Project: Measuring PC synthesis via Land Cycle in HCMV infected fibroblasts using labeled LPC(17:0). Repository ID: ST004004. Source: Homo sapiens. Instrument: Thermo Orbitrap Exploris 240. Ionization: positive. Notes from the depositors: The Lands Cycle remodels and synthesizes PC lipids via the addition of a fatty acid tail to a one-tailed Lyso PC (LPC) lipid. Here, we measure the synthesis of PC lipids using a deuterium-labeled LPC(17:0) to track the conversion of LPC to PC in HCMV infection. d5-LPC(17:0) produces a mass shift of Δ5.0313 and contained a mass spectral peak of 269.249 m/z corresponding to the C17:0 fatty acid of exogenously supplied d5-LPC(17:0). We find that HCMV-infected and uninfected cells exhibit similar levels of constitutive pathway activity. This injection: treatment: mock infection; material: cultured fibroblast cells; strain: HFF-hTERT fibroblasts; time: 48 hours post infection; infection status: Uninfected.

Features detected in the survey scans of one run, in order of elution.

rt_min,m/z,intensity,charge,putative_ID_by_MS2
13.41,908.864,1.8e6,1,
13.41,992.958,1.7e6,1,
17.10,381.167,6.7e5,-,
17.58,441.225,1.1e6,-,
17.88,492.405,2.4e6,1,
17.89,399.178,2.2e6,1,
17.89,394.223,1.2e6,-,
17.89,358.201,8.1e5,-,
17.89,436.269,7.8e5,1,
18.58,376.212,8.7e5,-,
21.42,413.266,7.2e5,-,
27.04,256.263,7.6e6,1,
27.29,284.295,7.2e6,1,
27.45,492.405,4.7e6,-,
27.47,478.389,8.8e5,-,
27.53,391.284,7.4e6,1,
27.53,413.266,3.1e6,1,
27.54,493.408,1.5e6,-,
27.59,338.342,3.4e6,1,C22H44NO+
